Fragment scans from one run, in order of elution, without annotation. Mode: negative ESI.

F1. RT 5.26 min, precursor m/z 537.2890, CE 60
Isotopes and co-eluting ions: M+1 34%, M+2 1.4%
96.9587, 100
79.9559, 30
537.2914, 26
507.2431, 13
95.9509, 13
391.2856, 5
445.2047, 5
80.9635, 2

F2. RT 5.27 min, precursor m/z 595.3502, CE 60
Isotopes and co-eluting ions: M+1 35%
59.0123, 100
134.0958, 95
94.0646, 60
289.1265, 53
139.9053, 47
234.7362, 46

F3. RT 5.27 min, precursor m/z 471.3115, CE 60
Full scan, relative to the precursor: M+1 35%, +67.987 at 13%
96.9586, 100
101.9842, 27
68.7384, 23
76.8577, 22

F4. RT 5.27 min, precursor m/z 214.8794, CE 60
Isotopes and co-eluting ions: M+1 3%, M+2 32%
122.8929, 100
61.9869, 53
144.0078, 11

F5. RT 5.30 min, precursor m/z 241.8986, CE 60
103.9188, 100
61.9869, 23

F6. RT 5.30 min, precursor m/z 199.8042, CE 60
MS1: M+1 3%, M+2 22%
164.8350, 100
162.8380, 93
61.9868, 7
127.9789, 6
117.8431, 6
159.9853, 6
56.0323, 5

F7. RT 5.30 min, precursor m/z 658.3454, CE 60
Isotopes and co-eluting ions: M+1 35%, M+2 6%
61.9869, 100

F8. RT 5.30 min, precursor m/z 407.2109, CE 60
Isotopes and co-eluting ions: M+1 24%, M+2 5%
80.9637, 100
79.9558, 13
315.7005, 4
121.8516, 3
234.0925, 3
93.8885, 3

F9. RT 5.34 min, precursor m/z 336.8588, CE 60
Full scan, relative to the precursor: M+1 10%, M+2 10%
87.9237, 100
98.4410, 43
53.0910, 42
329.0699, 42
58.9574, 41
169.3682, 40
80.6021, 38
80.8665, 38
80.4536, 38
94.5675, 37
84.6751, 37

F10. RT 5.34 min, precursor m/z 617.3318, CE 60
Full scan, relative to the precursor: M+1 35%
449.0883, 100
155.9270, 80
193.8599, 76
158.8311, 76
526.7239, 76
61.9859, 65

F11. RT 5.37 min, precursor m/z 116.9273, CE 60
99.9245, 100
116.9271, 13
100.9246, 7
68.9231, 3

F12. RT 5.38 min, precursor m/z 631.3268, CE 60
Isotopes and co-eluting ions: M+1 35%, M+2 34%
440.4380, 100
427.1653, 90
61.9869, 89
115.8979, 76
60.0650, 68
67.0549, 68

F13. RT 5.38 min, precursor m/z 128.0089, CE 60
96.2178, 100
62.0658, 83
64.6412, 80
69.2348, 80
114.7001, 78
50.3093, 73

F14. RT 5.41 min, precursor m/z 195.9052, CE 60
103.9189, 100
160.8412, 46
61.9869, 23

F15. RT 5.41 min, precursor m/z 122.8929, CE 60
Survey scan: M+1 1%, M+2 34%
122.8936, 100
52.9257, 65
102.0287, 64
84.9724, 61

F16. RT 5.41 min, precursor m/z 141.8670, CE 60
92.3412, 100
66.0681, 53
126.6027, 52
122.9733, 52
135.5572, 51
115.8933, 49
104.2055, 47
67.6033, 46
51.7959, 39

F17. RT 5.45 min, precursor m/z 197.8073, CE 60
162.8381, 100
160.8411, 36
61.9868, 10

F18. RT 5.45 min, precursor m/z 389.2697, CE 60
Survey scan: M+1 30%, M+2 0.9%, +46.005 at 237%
389.2686, 100
79.9558, 93
312.2300, 53
117.9118, 48

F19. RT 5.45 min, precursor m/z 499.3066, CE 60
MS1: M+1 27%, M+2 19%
186.1215, 100
446.0467, 90
185.2013, 85
50.9623, 75

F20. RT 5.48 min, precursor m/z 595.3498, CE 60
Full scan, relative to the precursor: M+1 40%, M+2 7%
92.3418, 100
145.2953, 22
101.2118, 21
589.8881, 20
64.1148, 19
126.4857, 19
114.3793, 19
87.6097, 19
88.1816, 18
110.5490, 17
67.8639, 17
51.2217, 16
69.3421, 15

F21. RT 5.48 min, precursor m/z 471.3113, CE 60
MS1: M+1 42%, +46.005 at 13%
96.9588, 100
115.0537, 28
248.7916, 28
107.9175, 26

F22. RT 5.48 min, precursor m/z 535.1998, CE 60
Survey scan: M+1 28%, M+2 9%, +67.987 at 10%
61.9870, 100
499.9774, 79
333.9773, 77
180.9755, 69
330.2787, 68

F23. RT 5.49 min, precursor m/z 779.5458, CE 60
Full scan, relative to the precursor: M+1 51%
92.3410, 100
366.0647, 17
177.0040, 16
109.0550, 15
138.5163, 14
86.4507, 13
130.1957, 13
110.4996, 12
58.1855, 11

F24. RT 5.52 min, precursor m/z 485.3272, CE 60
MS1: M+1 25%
92.3407, 100
379.4212, 32
302.5698, 25
172.8444, 24
92.3461, 22
53.6263, 20
109.7661, 20

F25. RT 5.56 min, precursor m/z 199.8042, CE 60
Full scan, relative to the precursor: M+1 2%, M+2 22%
162.8379, 100
164.8353, 91
61.9868, 9
92.3407, 8
62.5467, 5
56.3976, 5
51.7938, 5
77.1229, 5
59.6476, 5
55.4587, 4

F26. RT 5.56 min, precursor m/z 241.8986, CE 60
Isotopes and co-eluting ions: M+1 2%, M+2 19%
103.9189, 100
61.9870, 21

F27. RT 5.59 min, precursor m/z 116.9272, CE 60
99.9244, 100
116.9274, 15
100.9245, 11

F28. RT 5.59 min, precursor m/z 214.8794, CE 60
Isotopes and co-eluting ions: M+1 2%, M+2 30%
122.8929, 100
61.9869, 61
144.0082, 18

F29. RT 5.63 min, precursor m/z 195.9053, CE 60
103.9189, 100
160.8411, 47
61.9869, 23

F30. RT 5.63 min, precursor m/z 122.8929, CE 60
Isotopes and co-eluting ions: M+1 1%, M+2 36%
92.3415, 100
93.3167, 17
108.7032, 16
51.7802, 16
67.5369, 16
66.0478, 15
53.7904, 14
78.7209, 14

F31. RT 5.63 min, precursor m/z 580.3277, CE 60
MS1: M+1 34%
116.0492, 100
144.0443, 56
283.1709, 16
415.1837, 15
131.0367, 13
102.8531, 13
157.2069, 12

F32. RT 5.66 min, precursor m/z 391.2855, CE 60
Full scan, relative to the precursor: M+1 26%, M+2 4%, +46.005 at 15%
69.0331, 100
391.2845, 87
345.2801, 46
343.2650, 44
57.0330, 32
93.0234, 23
102.8553, 21
77.8727, 20
109.1461, 18
77.8938, 16
51.9940, 16

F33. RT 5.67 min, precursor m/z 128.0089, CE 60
118.1083, 100
64.0943, 98
58.9294, 91
98.0941, 85

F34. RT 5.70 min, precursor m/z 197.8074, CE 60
162.8381, 100
160.8411, 40
61.9869, 11
103.9188, 3

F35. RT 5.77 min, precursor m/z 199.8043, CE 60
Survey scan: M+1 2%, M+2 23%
162.8381, 100
164.8349, 99
61.9869, 11
53.9535, 4

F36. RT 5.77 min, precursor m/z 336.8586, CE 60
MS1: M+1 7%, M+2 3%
270.7288, 100
81.0195, 98
158.1084, 91
83.8724, 88
102.9468, 84
165.0297, 82

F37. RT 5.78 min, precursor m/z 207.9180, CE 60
61.9869, 100
92.3428, 11
116.9862, 7
137.3083, 7
136.1716, 7
101.6877, 6
62.5527, 6
77.4541, 6
60.7196, 6

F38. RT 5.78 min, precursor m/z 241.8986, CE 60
103.9188, 100
61.9869, 22

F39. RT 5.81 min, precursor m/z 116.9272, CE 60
99.9244, 100
116.9270, 15
100.9245, 12

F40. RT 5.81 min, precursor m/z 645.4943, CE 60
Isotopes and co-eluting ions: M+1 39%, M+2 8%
581.8335, 100
410.7437, 92
369.2400, 85
456.3804, 83
476.9878, 81
519.2941, 76
139.0917, 65
57.9744, 65

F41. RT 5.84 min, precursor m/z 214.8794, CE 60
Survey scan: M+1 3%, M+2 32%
122.8929, 100
61.9869, 62
144.0082, 17

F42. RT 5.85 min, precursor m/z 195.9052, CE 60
103.9188, 100
160.8410, 48
61.9869, 21

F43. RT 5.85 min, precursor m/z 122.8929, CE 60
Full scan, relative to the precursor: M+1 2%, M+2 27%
92.3433, 100
111.1377, 79

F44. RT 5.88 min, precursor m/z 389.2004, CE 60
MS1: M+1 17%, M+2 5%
80.9637, 100
79.9560, 18
264.0246, 4
140.0108, 4
108.9313, 4

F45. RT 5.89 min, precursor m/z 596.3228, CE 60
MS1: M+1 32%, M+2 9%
160.0393, 100
356.3415, 28
386.0119, 28
162.0547, 28
321.6807, 25
458.8573, 25
132.0437, 25
322.1553, 23
126.1218, 23
50.9260, 21
91.9626, 20
93.0606, 20

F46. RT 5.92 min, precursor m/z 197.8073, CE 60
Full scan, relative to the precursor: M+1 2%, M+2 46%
162.8380, 100
160.8409, 35
61.9868, 9

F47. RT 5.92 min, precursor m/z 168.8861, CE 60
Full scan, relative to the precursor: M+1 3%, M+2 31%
61.9869, 100
122.8929, 89
92.3425, 4
59.1622, 3
53.7542, 3
148.0934, 3
103.6861, 3
145.6546, 3

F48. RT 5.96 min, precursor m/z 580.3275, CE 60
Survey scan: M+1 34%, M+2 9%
116.0490, 100
144.0440, 44
115.8718, 10
65.8810, 9
109.8579, 9

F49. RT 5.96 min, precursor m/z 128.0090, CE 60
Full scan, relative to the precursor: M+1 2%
92.3429, 100
63.7525, 91
104.9187, 88
95.7994, 88
53.0257, 67

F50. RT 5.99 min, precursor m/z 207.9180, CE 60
61.9869, 100
127.8686, 9
96.9586, 9
85.0657, 6

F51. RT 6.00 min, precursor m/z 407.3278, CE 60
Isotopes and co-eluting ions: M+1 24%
80.9637, 100
209.9867, 94
294.8025, 92
54.0601, 77
242.9655, 76

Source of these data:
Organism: Rattus norvegicus
Mass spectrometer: Thermo Q Exactive Orbitrap
Material: feces
Time: 2 weeks
Health: CCl4-induced liver fibrosis
Treatment: normal saline (CCl4 model control)
Run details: sample source: normal saline
Dataset: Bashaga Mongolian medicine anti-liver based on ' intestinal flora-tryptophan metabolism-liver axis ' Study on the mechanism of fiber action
